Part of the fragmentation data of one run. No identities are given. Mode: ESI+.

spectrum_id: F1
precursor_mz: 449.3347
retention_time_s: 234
mz_values: [59.0624, 116.9667, 232.9894, 243.0203, 255.0051, 255.1627, 388.8848, 388.9808, 389.2423, 414.2898, 414.3177, 414.3407, 417.1680, 417.3254, 417.3405, 431.3498, 431.3834, 449.3376]
intensity_values: [77, 5, 3, 8, 5, 4, 4, 6, 6, 3, 3, 3, 5, 6, 6, 4, 6, 100]

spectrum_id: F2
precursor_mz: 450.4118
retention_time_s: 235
mz_values: [59.0624, 85.1008, 89.0612, 133.0834, 151.0959, 155.0697, 173.0815, 195.0338, 341.0550, 347.3153, 377.0915, 389.1817, 415.3544, 433.1529, 433.2062, 433.3143, 433.3831, 450.4128]
intensity_values: [16, 5, 8, 6, 16, 16, 8, 6, 16, 100, 7, 7, 17, 17, 66, 11, 32, 36]

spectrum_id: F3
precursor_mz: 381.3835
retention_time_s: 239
mz_values: [55.0579, 59.0620, 71.0905, 172.9444, 195.0443, 200.9732, 260.9587, 260.9701, 336.3243, 353.3397, 364.3016, 381.3820]
intensity_values: [2, 1, 5, 31, 2, 9, 10, 7, 31, 9, 12, 100]

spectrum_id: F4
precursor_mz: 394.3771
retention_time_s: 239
mz_values: [59.0628, 133.0873, 195.1239, 232.9864, 293.0033, 377.2407, 377.3188, 377.3347, 394.3782]
intensity_values: [100, 3, 14, 11, 13, 3, 14, 3, 41]

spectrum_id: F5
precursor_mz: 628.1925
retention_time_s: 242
mz_values: [73.0481, 207.0314, 223.0623, 225.0434, 266.9977, 281.0482, 285.0056, 297.0815, 341.0196, 355.0689, 371.1004, 389.1017, 429.0837, 445.1194, 593.1520, 611.1623, 628.1936]
intensity_values: [3, 5, 23, 3, 14, 14, 5, 8, 16, 89, 100, 2, 15, 25, 12, 6, 57]

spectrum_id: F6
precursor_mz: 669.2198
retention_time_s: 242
mz_values: [59.0617, 195.0322, 504.7816, 652.2968, 669.2168]
intensity_values: [17, 6, 4, 2, 100]

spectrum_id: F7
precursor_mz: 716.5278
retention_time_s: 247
mz_values: [133.0647, 149.0213, 177.0904, 219.1742, 221.1133, 326.3402, 358.3019, 391.2846, 503.2815, 522.3629, 620.3743, 656.4709, 675.2458, 699.2307, 699.3856, 699.4490, 714.2495, 716.5305]
intensity_values: [2, 1, 20, 1, 1, 5, 2, 4, 4, 2, 1, 1, 2, 1, 1, 1, 1, 100]

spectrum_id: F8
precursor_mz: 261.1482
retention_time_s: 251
mz_values: [98.9751, 99.0010, 99.9800, 116.9815, 141.0037, 159.0310, 159.9989, 177.0411, 200.0638]
intensity_values: [100, 5, 25, 11, 12, 19, 19, 7, 29]

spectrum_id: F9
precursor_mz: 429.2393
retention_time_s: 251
mz_values: [59.0658, 218.8901, 383.3268, 429.2447]
intensity_values: [2, 9, 6, 100]

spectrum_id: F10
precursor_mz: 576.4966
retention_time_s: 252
mz_values: [81.0723, 119.0918, 123.0805, 187.1465, 279.2315, 375.3180, 421.4387, 433.3308, 447.3339, 479.3966, 523.4401, 531.2851, 541.4575, 557.6595, 559.4273, 559.4666, 559.5018, 576.4917]
intensity_values: [3, 2, 2, 4, 36, 6, 4, 2, 3, 4, 9, 11, 6, 2, 2, 67, 2, 100]

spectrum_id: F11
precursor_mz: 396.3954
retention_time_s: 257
mz_values: [59.0630, 71.0870, 101.0597, 113.1339, 149.0233, 195.0396, 249.0745, 261.1507, 361.2022, 361.3203, 361.3524, 379.2109, 379.2973, 379.3195, 396.3953]
intensity_values: [100, 4, 9, 4, 63, 3, 10, 6, 3, 4, 3, 30, 4, 2, 46]

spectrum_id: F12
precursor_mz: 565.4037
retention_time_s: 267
mz_values: [133.1032, 195.0360, 199.1485, 210.1314, 211.1516, 236.1602, 268.2668, 269.1945, 283.2111, 328.9967, 335.2415, 361.2509, 371.0488, 419.3000, 427.2995, 485.3424, 547.4064, 565.4011]
intensity_values: [5, 10, 5, 3, 3, 2, 3, 3, 3, 6, 7, 4, 28, 6, 10, 2, 5, 100]

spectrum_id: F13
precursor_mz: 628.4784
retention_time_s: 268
mz_values: [119.0849, 133.0654, 177.0905, 223.0690, 241.0797, 281.0479, 341.0188, 355.0692, 371.0963, 371.1171, 415.2336, 429.0894, 445.1163, 611.1772, 611.4277, 611.4473, 626.5078, 628.4823]
intensity_values: [3, 2, 21, 5, 2, 3, 4, 19, 13, 7, 4, 3, 7, 2, 23, 17, 2, 100]

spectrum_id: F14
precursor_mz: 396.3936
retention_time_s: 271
mz_values: [59.0631, 71.0875, 101.0609, 113.1334, 149.0235, 249.0758, 261.1472, 379.2094, 396.3928]
intensity_values: [100, 2, 7, 3, 48, 4, 6, 21, 36]

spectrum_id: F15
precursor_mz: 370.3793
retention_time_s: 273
mz_values: [57.0809, 59.0631, 71.0904, 99.0802, 101.0630, 232.9817, 296.3012, 312.3373, 324.3177, 325.2737, 325.3320, 335.2004, 335.2508, 353.2364, 353.2542, 353.2996, 353.3410, 370.3833]
intensity_values: [2, 54, 2, 2, 3, 2, 2, 2, 12, 5, 58, 8, 2, 7, 3, 2, 26, 100]

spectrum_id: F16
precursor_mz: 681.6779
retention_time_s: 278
mz_values: [343.3555, 344.3495, 621.2996, 621.3292, 621.4044, 681.6758]
intensity_values: [3, 100, 4, 3, 2, 29]

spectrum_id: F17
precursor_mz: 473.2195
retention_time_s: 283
mz_values: [147.0201, 147.1168, 165.0305, 210.9904, 229.0017, 305.0340, 335.1776, 361.0946, 361.1922, 417.1584, 473.2204]
intensity_values: [10, 3, 4, 3, 4, 5, 2, 12, 2, 100, 37]

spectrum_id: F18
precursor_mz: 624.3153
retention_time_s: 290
mz_values: [223.0504, 224.0535, 225.0521, 272.2087, 280.1151, 281.1186, 336.1758, 337.1858, 338.1832, 454.1198, 455.1245, 456.1283, 510.1853, 511.1878, 512.1934, 567.2537, 568.2510, 624.3157]
intensity_values: [2, 3, 2, 1, 2, 2, 2, 2, 2, 1, 4, 3, 2, 11, 15, 6, 15, 100]

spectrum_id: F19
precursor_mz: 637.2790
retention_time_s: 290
mz_values: [271.2065, 335.1708, 453.1243, 509.1670, 509.1884, 565.2372, 565.2485, 581.2268, 581.2460, 621.3066]
intensity_values: [6, 10, 16, 9, 13, 8, 2, 4, 4, 100]

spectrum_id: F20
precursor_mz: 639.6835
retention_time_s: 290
mz_values: [223.0514, 224.0545, 271.2053, 272.2086, 279.1141, 280.1174, 335.1768, 336.1808, 398.0630, 453.1214, 454.1255, 509.1838, 510.1865, 565.2463, 566.2484, 621.3079, 622.3091, 623.9438]
intensity_values: [8, 5, 5, 7, 9, 7, 9, 11, 3, 10, 15, 23, 39, 10, 45, 5, 100, 3]

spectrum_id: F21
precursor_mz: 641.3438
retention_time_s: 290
mz_values: [455.1280, 456.1294, 510.1879, 511.1899, 512.1916, 567.2514, 568.2537, 623.3132, 624.3163, 641.3428]
intensity_values: [3, 3, 4, 10, 13, 5, 14, 9, 100, 16]

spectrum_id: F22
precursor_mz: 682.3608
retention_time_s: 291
mz_values: [223.0527, 271.2038, 279.1138, 335.1702, 336.1762, 453.1201, 454.1283, 509.1787, 510.1856, 565.2389, 566.2516, 621.3057, 622.3086, 623.3138, 682.3600]
intensity_values: [3, 3, 3, 4, 4, 5, 5, 12, 24, 5, 19, 20, 100, 2, 34]

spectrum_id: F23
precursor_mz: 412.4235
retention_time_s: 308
mz_values: [59.0631, 100.1107, 217.0188, 232.9850, 250.9937, 292.9971, 352.0362, 354.3740, 377.3423, 382.2580, 394.4160, 395.2312, 395.2618, 395.3022, 395.3284, 395.3495, 395.3809, 412.4220]
intensity_values: [100, 4, 6, 15, 14, 9, 5, 8, 6, 5, 5, 4, 21, 4, 5, 4, 9, 72]

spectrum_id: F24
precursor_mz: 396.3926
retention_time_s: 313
mz_values: [59.0632, 59.0867, 101.0601, 113.1339, 149.0231, 249.0792, 261.1404, 261.1554, 262.9356, 267.2717, 361.2235, 379.2134, 379.2344, 379.3076, 379.3582, 396.3942]
intensity_values: [81, 2, 18, 12, 100, 13, 12, 7, 5, 5, 3, 50, 10, 8, 14, 57]

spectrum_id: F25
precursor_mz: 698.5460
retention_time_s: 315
mz_values: [514.4561, 515.4613, 638.4411, 639.4496]
intensity_values: [13, 55, 16, 100]

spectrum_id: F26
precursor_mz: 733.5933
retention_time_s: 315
mz_values: [184.0730, 675.5374, 733.5873]
intensity_values: [25, 100, 13]

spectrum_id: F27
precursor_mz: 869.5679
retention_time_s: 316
mz_values: [184.0727, 675.5372, 697.5172, 869.5643]
intensity_values: [17, 100, 2, 16]

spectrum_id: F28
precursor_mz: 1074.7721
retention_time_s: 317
mz_values: [514.4810, 638.3140, 638.4479, 639.4323, 639.4698, 675.5485, 697.5206, 698.5197, 713.5180, 776.4889, 777.5092, 837.4934, 838.4780, 1074.7720]
intensity_values: [2, 2, 28, 3, 2, 4, 82, 43, 6, 9, 3, 2, 2, 100]

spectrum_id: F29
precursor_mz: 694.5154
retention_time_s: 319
mz_values: [348.2429, 448.7804, 458.4194, 458.4494, 474.4583, 474.4797, 492.4721, 492.4893, 574.3293, 579.5268, 649.3564, 654.3957, 654.4191, 664.9757, 692.2809, 694.5161]
intensity_values: [1, 3, 7, 1, 7, 1, 2, 1, 1, 10, 1, 1, 1, 8, 1, 100]

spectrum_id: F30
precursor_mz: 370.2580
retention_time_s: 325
mz_values: [118.9229, 162.9437, 180.9539, 184.0724, 184.0872, 240.0284, 240.0456, 262.2509, 325.3342, 353.2575, 353.3557, 355.2431, 361.2482, 361.2749, 370.2580]
intensity_values: [8, 11, 3, 3, 2, 8, 4, 11, 4, 1, 3, 2, 30, 1, 100]

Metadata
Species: Homo sapiens
This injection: time: baseline; treatment: before aromatase inhibitor therapy; clinical group: no significant arthralgia, stayed on therapy; material: serum; method: positive mode
Project: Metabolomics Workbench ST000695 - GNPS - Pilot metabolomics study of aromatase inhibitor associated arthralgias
